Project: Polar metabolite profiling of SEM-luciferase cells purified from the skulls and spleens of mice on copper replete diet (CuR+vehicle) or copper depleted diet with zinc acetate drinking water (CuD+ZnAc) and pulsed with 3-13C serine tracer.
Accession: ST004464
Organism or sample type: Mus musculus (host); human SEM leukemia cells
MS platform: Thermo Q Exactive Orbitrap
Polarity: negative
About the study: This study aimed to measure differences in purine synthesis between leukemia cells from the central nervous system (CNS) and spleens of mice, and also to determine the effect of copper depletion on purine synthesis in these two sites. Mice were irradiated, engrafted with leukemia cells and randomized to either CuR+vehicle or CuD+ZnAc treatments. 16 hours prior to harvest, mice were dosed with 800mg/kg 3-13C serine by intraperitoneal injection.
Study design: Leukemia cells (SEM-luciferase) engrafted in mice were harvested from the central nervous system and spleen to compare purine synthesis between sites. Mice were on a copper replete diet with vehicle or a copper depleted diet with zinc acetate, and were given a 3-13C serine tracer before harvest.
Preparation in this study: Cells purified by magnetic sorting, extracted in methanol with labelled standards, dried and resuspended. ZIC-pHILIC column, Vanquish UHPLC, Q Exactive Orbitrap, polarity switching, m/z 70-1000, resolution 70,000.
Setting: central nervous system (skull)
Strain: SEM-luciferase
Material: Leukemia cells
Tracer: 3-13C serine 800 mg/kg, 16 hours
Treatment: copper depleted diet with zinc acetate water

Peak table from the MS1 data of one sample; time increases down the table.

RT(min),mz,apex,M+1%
2.06,413.065,5.8e5,-
2.06,501.293,4.8e5,-
2.06,381.125,2.9e5,-
2.06,585.315,2.9e5,-
2.06,541.288,2.6e5,-
2.06,72.993,2.6e5,-
2.08,80.965,2.2e6,-
2.08,344.037,9.6e5,-
2.08,501.666,6.9e5,-
2.08,199.135,5.5e5,-
2.08,413.241,4.8e5,-
2.08,201.023,4.7e5,-
2.08,177.093,4.5e5,-
2.08,229.018,4.1e5,-
2.08,354.205,3.1e5,-
2.08,515.175,3.0e5,-
2.08,350.308,2.8e5,-
2.08,263.166,2.6e5,-
2.08,181.055,2.6e5,-
2.08,285.127,1.9e5,-
2.10,254.698,3.0e6,36
2.10,219.176,7.3e5,-
2.10,185.119,7.0e5,-
2.10,302.061,4.8e5,-
2.10,211.098,4.7e5,-
2.10,237.078,4.7e5,-
2.10,213.016,4.0e5,-
2.10,497.262,3.6e5,-
2.10,132.057,3.4e5,-
2.10,201.150,3.3e5,-
2.10,101.036,3.2e5,-
2.10,229.959,3.1e5,-
2.10,285.172,2.4e5,-
2.12,228.161,3.3e6,18
2.12,346.052,1.1e6,-
2.12,269.132,9.7e5,28
2.12,393.983,9.7e5,-
2.12,170.986,8.5e5,-
2.12,167.039,4.9e5,-
2.12,123.015,4.8e5,-
